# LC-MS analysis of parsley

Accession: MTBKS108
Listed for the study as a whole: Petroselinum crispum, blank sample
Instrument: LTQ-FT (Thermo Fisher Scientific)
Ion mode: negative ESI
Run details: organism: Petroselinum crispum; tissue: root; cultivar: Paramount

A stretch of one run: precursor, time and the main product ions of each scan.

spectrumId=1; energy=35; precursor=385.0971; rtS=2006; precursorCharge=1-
122.9010,1.000 | 181.1151,0.023 | 204.9647,0.183 | 223.0091,0.326 |
325.1421,0.099 | 339.1912,0.230

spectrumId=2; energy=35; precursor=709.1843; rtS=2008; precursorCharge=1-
519.3121,0.026 | 665.3493,1.000 | 677.3093,0.042

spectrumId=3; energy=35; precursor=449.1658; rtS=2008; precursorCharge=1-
153.0323,0.115 | 154.1467,0.034 | 154.9231,0.029 | 195.0039,0.037 |
205.0655,0.036 | 207.0249,0.029 | 249.1604,0.046 | 251.1681,0.103 |
267.2138,0.044 | 268.2499,0.023 | 269.3261,0.091 | 273.2885,0.026 |
285.0538,0.251 | 298.1178,0.023 | 308.0828,0.033 | 335.2198,0.037 |
345.0389,0.071 | 350.8320,0.027 | 359.8597,0.028 | 376.1520,0.020 |
376.9293,0.039 | 379.3840,0.025 | 385.3951,0.059 | 403.2882,0.377 |
405.1816,1.000 | 413.2068,0.020 | 427.3908,0.031 | 431.1090,0.105

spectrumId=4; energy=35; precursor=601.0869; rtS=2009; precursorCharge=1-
515.2756,0.414 | 557.1890,1.000 | 583.3675,0.021

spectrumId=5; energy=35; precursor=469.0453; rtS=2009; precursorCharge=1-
383.1734,0.488 | 425.0910,1.000 | 451.1380,0.036

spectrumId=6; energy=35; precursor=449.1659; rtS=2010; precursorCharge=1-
152.9348,0.078 | 154.0253,0.083 | 154.8216,0.029 | 168.1151,0.024 |
179.1613,0.027 | 203.1373,0.036 | 241.1247,0.035 | 245.1504,0.031 |
248.9230,0.045 | 251.0521,0.076 | 261.0972,0.028 | 267.1138,0.046 |
269.0465,0.021 | 278.2264,0.029 | 285.0173,0.167 | 287.1177,0.125 |
307.0032,0.040 | 315.2381,0.033 | 317.2335,0.030 | 319.1541,0.044 |
361.3091,0.042 | 362.0484,0.020 | 403.2842,0.405 | 405.1390,1.000 |
413.3372,0.040 | 430.0945,0.031 | 430.9503,0.152 | 436.8789,0.020

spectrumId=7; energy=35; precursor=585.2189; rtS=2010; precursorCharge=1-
242.8791,0.032 | 258.2169,0.027 | 377.2424,1.000 | 423.2425,0.056 |
505.3454,0.022 | 509.1111,0.026 | 538.4953,0.258 | 539.1269,0.718 |
541.3878,0.165 | 566.3563,0.095 | 567.3784,0.080

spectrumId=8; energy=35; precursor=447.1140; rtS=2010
135.0438,0.054 | 153.0108,1.000 | 233.1308,0.050 | 243.0588,0.046 |
267.2884,0.068 | 279.3073,0.023 | 283.1989,0.031 | 293.2257,0.033 |
308.1108,0.022 | 315.2245,0.045 | 331.2836,0.031 | 403.1508,0.145 |
428.4718,0.053 | 429.2995,0.021

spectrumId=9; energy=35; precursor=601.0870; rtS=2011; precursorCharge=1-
515.2127,0.415 | 557.1586,1.000

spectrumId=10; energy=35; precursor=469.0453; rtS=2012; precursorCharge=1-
383.1300,0.502 | 425.0752,1.000 | 451.1055,0.047

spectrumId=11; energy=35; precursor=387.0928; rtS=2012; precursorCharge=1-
122.9707,0.022 | 163.1302,0.052 | 183.0742,0.037 | 207.0532,0.181 |
210.1846,0.039 | 225.1185,0.527 | 226.2458,0.021 | 243.1285,0.023 |
267.2710,0.032 | 341.1774,1.000 | 343.1822,0.099 | 369.2043,0.090

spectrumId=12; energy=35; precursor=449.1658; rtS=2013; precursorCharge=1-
153.0643,0.112 | 210.0473,0.033 | 233.2384,0.027 | 235.2684,0.022 |
245.9496,0.025 | 250.7682,0.059 | 253.1013,0.028 | 255.2120,0.025 |
267.1126,0.065 | 269.2419,0.039 | 285.1472,0.308 | 287.1399,0.058 |
295.1311,0.025 | 315.3598,0.028 | 316.1529,0.032 | 317.0369,0.042 |
320.2965,0.024 | 335.2916,0.066 | 345.1503,0.068 | 351.3329,0.026 |
377.1962,0.050 | 381.2001,0.044 | 385.3607,0.045 | 395.2676,0.026 |
403.2115,0.411 | 405.2426,1.000 | 426.8221,0.035 | 431.1713,0.228

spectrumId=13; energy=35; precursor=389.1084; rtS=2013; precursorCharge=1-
343.0867,1.000 | 345.1222,0.024

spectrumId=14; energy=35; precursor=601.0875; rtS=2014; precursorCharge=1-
515.2067,0.433 | 557.1757,1.000 | 583.2166,0.024

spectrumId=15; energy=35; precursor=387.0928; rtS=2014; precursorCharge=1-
118.8471,0.026 | 122.9130,0.055 | 123.9643,0.028 | 162.9946,0.069 |
207.0930,0.149 | 210.0843,0.043 | 223.0499,0.028 | 225.0860,0.535 |
243.1249,0.068 | 341.1480,1.000 | 342.0877,0.033 | 369.0808,0.054

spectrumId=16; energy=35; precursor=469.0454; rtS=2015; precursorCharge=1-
383.1220,0.484 | 425.0765,1.000 | 451.1356,0.047

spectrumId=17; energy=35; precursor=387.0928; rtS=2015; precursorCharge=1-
343.1812,1.000

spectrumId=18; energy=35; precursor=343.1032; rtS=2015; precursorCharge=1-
120.9735,0.081 | 122.9649,0.069 | 123.9088,0.339 | 138.9346,1.000 |
149.0524,0.037 | 180.9213,0.151 | 202.9712,0.189 | 221.0273,0.117 |
223.1343,0.317 | 260.2950,0.023 | 283.2027,0.181 | 297.1883,0.020 |
325.2422,0.064

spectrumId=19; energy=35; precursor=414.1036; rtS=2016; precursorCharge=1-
135.9812,0.606 | 136.9848,0.037 | 190.0023,0.028 | 208.1155,0.067 |
234.0742,0.172 | 243.1344,0.039 | 252.1131,1.000 | 297.9933,0.021 |
396.1568,0.195

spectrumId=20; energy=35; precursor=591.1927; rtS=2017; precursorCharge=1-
175.0215,0.064 | 179.0981,0.534 | 216.9278,0.039 | 221.1408,0.087 |
230.8106,0.037 | 234.9007,0.074 | 253.1241,0.057 | 291.1593,0.034 |
337.2798,0.061 | 349.2050,0.119 | 366.8267,0.036 | 385.9942,0.080 |
387.1970,0.060 | 393.2872,0.067 | 401.1893,0.078 | 411.2957,1.000 |
415.2927,0.033 | 428.4828,0.039 | 429.2950,0.036 | 473.2674,0.059 |
485.4006,0.046 | 510.0187,0.032 | 511.2271,0.077 | 531.2648,0.395 |
547.3599,0.146 | 555.3370,0.131 | 559.2616,0.035 | 573.2266,0.554

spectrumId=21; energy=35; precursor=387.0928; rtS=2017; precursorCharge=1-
163.0550,0.069 | 164.8187,0.035 | 194.8740,0.028 | 201.1041,0.022 |
207.1196,0.100 | 210.1832,0.073 | 225.0066,0.467 | 243.0311,0.035 |
305.3607,0.028 | 325.1736,0.023 | 341.1124,1.000 | 343.0679,0.094 |
369.1287,0.192

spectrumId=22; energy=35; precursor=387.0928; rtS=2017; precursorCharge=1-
343.1209,1.000 | 371.2824,0.022

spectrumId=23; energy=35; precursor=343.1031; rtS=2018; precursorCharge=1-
101.0431,0.020 | 120.9518,0.084 | 122.8997,0.065 | 123.9834,0.351 |
138.9475,1.000 | 149.0164,0.047 | 180.9065,0.131 | 203.0373,0.206 |
221.0994,0.095 | 223.0852,0.337 | 283.0460,0.212 | 324.9062,0.022

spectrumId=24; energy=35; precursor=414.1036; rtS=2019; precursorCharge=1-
136.0506,0.540 | 136.9676,0.047 | 208.1147,0.048 | 234.0851,0.168 |
252.0472,1.000 | 396.1413,0.180

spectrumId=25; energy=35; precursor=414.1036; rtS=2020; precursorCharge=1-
136.0263,0.570 | 137.0039,0.079 | 190.0998,0.021 | 208.1606,0.057 |
234.0402,0.174 | 252.0571,1.000 | 253.0709,0.114 | 297.8188,0.032 |
299.1660,0.027 | 396.1173,0.254 | 397.2131,0.041

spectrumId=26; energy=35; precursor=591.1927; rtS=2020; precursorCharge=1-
175.0104,0.081 | 179.1332,0.776 | 217.0216,0.088 | 221.1825,0.079 |
235.1776,0.101 | 271.2037,0.049 | 295.2176,0.073 | 349.2778,0.087 |
351.1431,0.071 | 393.2299,0.099 | 401.1851,0.086 | 411.2888,1.000 |
419.4620,0.038 | 424.3303,0.040 | 428.4561,0.071 | 431.3314,0.039 |
473.3218,0.176 | 485.3168,0.081 | 500.2520,0.037 | 507.4135,0.053 |
511.3421,0.043 | 531.2377,0.265 | 545.6778,0.044 | 547.2778,0.182 |
549.1477,0.062 | 555.3999,0.049 | 559.2093,0.051 | 573.2853,0.902

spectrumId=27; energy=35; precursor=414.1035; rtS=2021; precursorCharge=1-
118.0097,0.023 | 135.9495,0.570 | 136.9926,0.031 | 190.0326,0.028 |
208.0862,0.064 | 233.9918,0.145 | 252.1425,1.000 | 396.2110,0.216

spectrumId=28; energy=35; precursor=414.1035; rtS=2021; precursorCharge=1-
135.9841,0.549 | 137.0054,0.080 | 190.1338,0.023 | 208.0836,0.052 |
234.0378,0.180 | 235.0879,0.028 | 252.0754,1.000 | 253.0963,0.137 |
297.9166,0.028 | 299.1525,0.028 | 396.1239,0.251 | 397.2501,0.052

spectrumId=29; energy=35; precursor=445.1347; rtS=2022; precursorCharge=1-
127.1502,0.031 | 136.8597,0.039 | 149.0587,0.024 | 156.9381,0.193 |
158.9134,0.032 | 160.8573,0.303 | 172.8156,0.038 | 174.9408,0.384 |
191.1664,0.029 | 203.1346,0.174 | 219.2246,0.034 | 237.1248,0.095 |
241.1101,0.354 | 251.0531,0.055 | 269.1768,0.697 | 282.2548,0.027 |
312.7616,0.032 | 316.1437,0.025 | 327.2197,0.117 | 339.2264,0.025 |
357.1945,0.027 | 365.4411,0.033 | 383.3031,0.215 | 385.1856,0.640 |
392.2982,0.039 | 401.2017,0.043 | 409.0943,0.091 | 427.2009,1.000

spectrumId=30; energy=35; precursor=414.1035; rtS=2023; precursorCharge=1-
136.0108,0.639 | 136.9387,0.194 | 208.0481,0.036 | 209.1217,0.028 |
234.0606,0.195 | 235.0142,0.103 | 252.0492,1.000 | 253.0731,0.523 |
297.9789,0.030 | 299.1418,0.025 | 396.1869,0.225 | 397.2343,0.134

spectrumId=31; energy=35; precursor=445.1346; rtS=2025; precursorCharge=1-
136.9099,0.029 | 157.0726,0.069 | 161.0544,0.197 | 173.0057,0.050 |
175.0523,0.323 | 203.1290,0.050 | 241.0263,0.118 | 269.2226,0.546 |
309.1039,0.035 | 327.2375,0.086 | 337.3098,0.052 | 351.1558,0.031 |
365.2135,0.021 | 383.2377,0.218 | 385.2552,0.593 | 401.2872,0.024 |
409.0496,0.083 | 427.2994,1.000

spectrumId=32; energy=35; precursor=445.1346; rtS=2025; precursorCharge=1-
156.9675,0.146 | 158.8240,0.088 | 161.0276,0.305 | 173.0905,0.029 |
174.9744,0.437 | 176.0749,0.032 | 201.0935,0.029 | 203.0856,0.049 |
241.0744,0.072 | 251.1960,0.036 | 269.0999,0.757 | 270.1847,0.122 |
309.1331,0.027 | 327.2148,0.095 | 337.1851,0.054 | 339.3911,0.035 |
365.2655,0.054 | 366.6614,0.043 | 383.2102,0.252 | 385.1915,0.677 |
386.2964,0.204 | 401.2749,0.031 | 409.1277,0.104 | 410.1469,0.035 |
427.1920,1.000 | 428.1730,0.292

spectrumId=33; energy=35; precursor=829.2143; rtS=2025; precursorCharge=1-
308.1120,0.383 | 384.3228,0.207 | 414.2815,0.517 | 467.3000,0.135 |
488.2297,0.166 | 503.3060,0.253 | 505.5157,0.237 | 523.2485,0.386 |
608.5781,0.243 | 643.5660,0.239 | 645.1889,0.141 | 649.4135,0.253 |
664.3821,0.154 | 666.4453,0.119 | 667.1538,0.103 | 699.4741,0.525 |
733.3663,0.319 | 740.5513,0.598 | 741.3078,0.235 | 767.1854,0.120 |
771.4985,0.272 | 784.0496,0.293 | 785.3195,0.133 | 792.6908,0.627 |
803.6146,0.401 | 810.3118,0.711 | 811.6076,1.000 | 819.3358,0.569

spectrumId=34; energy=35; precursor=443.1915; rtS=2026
131.0502,0.250 | 142.9551,0.372 | 161.0943,0.728 | 171.1146,0.105 |
189.0663,0.435 | 203.1311,0.071 | 207.2198,0.118 | 209.0987,0.060 |
219.1009,0.269 | 219.8733,0.145 | 237.2198,1.000 | 242.8557,0.073 |
245.2109,0.071 | 263.1620,0.130 | 281.1526,0.604 | 282.2197,0.063 |
297.0656,0.158 | 300.1262,0.061 | 309.0391,0.105 | 310.2614,0.075 |
319.3843,0.181 | 352.8539,0.134 | 355.0139,0.206 | 364.6694,0.070 |
381.0632,0.250 | 399.3166,0.307 | 407.1105,0.088 | 425.3084,0.318

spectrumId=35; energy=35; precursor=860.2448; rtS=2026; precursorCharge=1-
337.2188,0.061 | 359.0704,0.268 | 367.2178,0.124 | 377.3488,0.183 |
462.2647,0.032 | 488.3099,0.184 | 501.1937,0.103 | 506.0232,0.026 |
518.3075,0.046 | 527.3013,0.169 | 540.9135,0.109 | 542.1666,1.000 |
543.3196,0.906 | 544.4042,0.243 | 671.2111,0.134 | 680.4761,0.170 |
696.2827,0.195 | 697.2497,0.959 | 698.1587,0.863 | 711.5669,0.126 |
737.0173,0.150 | 772.1878,0.048 | 816.0741,0.338 | 816.8417,0.162 |
819.8281,0.177 | 841.3159,0.058 | 842.4152,0.145

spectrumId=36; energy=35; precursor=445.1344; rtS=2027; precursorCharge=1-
142.9611,0.022 | 156.9486,0.243 | 159.0766,0.036 | 161.0632,0.339 |
172.9780,0.031 | 174.9401,0.501 | 176.1064,0.032 | 203.0392,0.027 |
251.0634,0.054 | 269.0480,0.554 | 270.1105,0.142 | 309.1663,0.043 |
327.1602,0.063 | 339.2554,0.050 | 365.0850,0.040 | 383.2053,0.293 |
384.4604,0.161 | 385.2212,0.602 | 386.2519,0.200 | 409.1910,0.069 |
410.1529,0.023 | 427.2212,1.000 | 428.3215,0.361

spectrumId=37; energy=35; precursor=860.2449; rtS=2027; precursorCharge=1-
307.9453,0.352 | 414.0803,0.305 | 443.2929,0.240 | 445.4323,0.247 |
483.0641,0.536 | 494.8860,0.224 | 500.0396,0.119 | 542.2134,1.000 |
543.3228,0.950 | 544.2333,0.954 | 589.5941,0.343 | 615.0706,0.183 |
622.5026,0.233 | 662.0201,0.286 | 683.3315,0.842 | 697.1658,0.857 |
698.7781,0.167 | 726.4849,0.381 | 727.7006,0.130 | 739.9810,0.194 |
770.1833,0.323 | 798.4039,0.265 | 800.5665,0.588 | 814.4086,0.624 |
816.5634,0.792 | 841.5944,0.212 | 842.6262,0.427 | 843.5080,0.267

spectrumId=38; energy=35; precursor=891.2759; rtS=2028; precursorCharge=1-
445.2983,1.000

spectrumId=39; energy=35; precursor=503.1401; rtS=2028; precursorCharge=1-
179.1622,0.029 | 188.8507,0.021 | 252.1147,0.042 | 295.2088,0.043 |
323.0711,0.032 | 340.1981,0.047 | 341.2861,0.049 | 359.1533,0.025 |
371.3008,0.024 | 371.9171,0.046 | 401.3466,0.028 | 403.2120,0.026 |
411.1067,0.027 | 413.1607,0.023 | 419.2735,0.042 | 444.2501,0.038 |
445.1426,0.041 | 457.2028,1.000 | 458.2635,0.121 | 459.2552,0.202 |
461.0677,0.026 | 467.2567,0.232 | 468.3330,0.059 | 484.5033,0.022 |
485.2720,0.173

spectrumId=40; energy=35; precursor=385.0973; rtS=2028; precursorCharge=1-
122.8900,1.000 | 139.1360,0.039 | 181.1238,0.029 | 191.1655,0.037 |
205.0622,0.145 | 223.0018,0.467 | 303.8562,0.100 | 325.1630,0.292 |
326.2784,0.081 | 327.2308,0.044 | 339.2742,0.129 | 341.3519,0.054 |
343.2750,0.064 | 355.3614,0.033

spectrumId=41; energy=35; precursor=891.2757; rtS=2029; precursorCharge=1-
445.2865,1.000

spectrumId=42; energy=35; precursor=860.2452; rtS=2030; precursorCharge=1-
275.9904,0.072 | 287.1698,0.081 | 366.9560,0.075 | 413.3580,0.517 |
468.3294,0.085 | 489.3466,0.303 | 492.1339,0.178 | 501.2850,0.222 |
521.4006,0.149 | 541.9550,0.618 | 543.4295,0.223 | 544.3535,0.328 |
565.5375,0.203 | 697.2089,1.000 | 698.3676,0.175 | 713.3176,0.321 |
727.3508,0.168 | 728.3188,0.111 | 731.2914,0.099 | 745.2232,0.119 |
769.5665,0.116 | 783.9907,0.146 | 806.1398,0.114 | 815.4803,0.413 |
824.3405,0.251 | 829.3381,0.146 | 830.0383,0.626 | 842.2922,0.699

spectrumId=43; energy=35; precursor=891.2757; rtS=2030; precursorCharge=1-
445.2812,1.000

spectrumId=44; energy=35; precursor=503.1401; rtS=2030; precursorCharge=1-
252.2080,0.032 | 299.2488,0.031 | 310.1635,0.023 | 317.1360,0.040 |
359.3563,0.022 | 370.9150,0.034 | 381.0526,0.024 | 382.4666,0.028 |
403.2135,0.037 | 411.3350,0.024 | 421.3484,0.025 | 431.3124,0.027 |
437.3721,0.031 | 440.0272,0.029 | 445.2834,0.034 | 457.1814,1.000 |
459.2652,0.091 | 461.3349,0.035 | 467.0719,0.111 | 467.7620,0.102 |
485.3306,0.148

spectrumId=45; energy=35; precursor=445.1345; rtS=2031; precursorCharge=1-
156.9630,0.093 | 158.0181,0.072 | 158.9458,0.066 | 161.0270,0.262 |
162.0082,0.113 | 174.9562,0.340 | 176.0797,0.172 | 176.9989,0.030 |
193.0805,0.035 | 202.9949,0.037 | 269.1661,0.213 | 270.2209,0.437 |
271.2439,0.112 | 284.8947,0.029 | 328.2322,0.121 | 329.1812,0.042 |
338.1845,0.028 | 366.2381,0.031 | 383.4245,0.063 | 384.2980,0.188 |
385.4465,0.127 | 386.2449,0.660 | 387.2426,0.138 | 403.1715,0.054 |
410.1982,0.047 | 427.7191,0.114 | 428.3243,1.000 | 429.3518,0.396

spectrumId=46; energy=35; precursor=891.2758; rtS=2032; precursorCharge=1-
445.3209,1.000

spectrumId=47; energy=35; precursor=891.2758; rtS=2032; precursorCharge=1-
427.2237,0.033 | 445.2985,1.000 | 446.2229,0.090 | 870.5054,0.024 |
873.2702,0.035

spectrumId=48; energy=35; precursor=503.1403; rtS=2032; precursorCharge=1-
170.9999,0.033 | 203.0680,0.027 | 253.2661,0.036 | 271.0637,0.032 |
327.0869,0.024 | 341.3381,0.033 | 347.0706,0.029 | 359.1848,0.086 |
367.4167,0.048 | 374.1124,0.049 | 399.4028,0.024 | 411.2080,0.024 |
413.3159,0.073 | 420.1521,0.026 | 429.1563,0.026 | 438.4108,0.030 |
441.2699,0.042 | 445.3773,0.023 | 457.2826,1.000 | 458.5084,0.106 |
467.1841,0.220 | 468.1711,0.053 | 485.3021,0.111

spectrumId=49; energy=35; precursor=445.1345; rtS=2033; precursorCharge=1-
129.1037,0.022 | 156.9508,0.142 | 158.0662,0.025 | 158.9355,0.034 |
161.0016,0.253 | 162.0160,0.063 | 174.9518,0.169 | 176.0025,0.082 |
177.0342,0.020 | 269.0381,0.211 | 270.2472,0.412 | 271.1865,0.062 |
285.2566,0.029 | 310.1948,0.030 | 326.9718,0.031 | 328.2744,0.096 |
338.3383,0.038 | 366.3127,0.030 | 383.4741,0.024 | 384.2946,0.183 |
385.2190,0.139 | 386.2588,0.542 | 387.2166,0.109 | 403.2855,0.029 |
410.2660,0.081 | 428.1932,1.000 | 429.2586,0.226

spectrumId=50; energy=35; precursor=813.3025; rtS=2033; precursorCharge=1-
292.0306,0.097 | 306.9954,0.074 | 326.2827,0.069 | 329.2993,0.094 |
365.1166,0.055 | 366.3617,0.466 | 413.3759,0.114 | 427.3795,0.080 |
445.3549,1.000 | 447.4971,0.102 | 480.2723,0.256 | 483.5815,0.194 |
543.5220,0.231 | 551.3270,0.055 | 582.1830,0.187 | 666.5040,0.058 |
676.8267,0.097 | 683.2465,0.032 | 715.2451,0.108 | 767.2927,0.202 |
768.8806,0.325 | 769.6602,0.096 | 770.8328,0.123 | 791.4325,0.115 |
795.1922,0.218

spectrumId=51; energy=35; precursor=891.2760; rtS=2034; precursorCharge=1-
445.2728,1.000 | 446.3709,0.259 | 598.3961,0.032 | 729.6799,0.023 |
847.7177,0.026 | 869.3984,0.020 | 872.9665,0.034
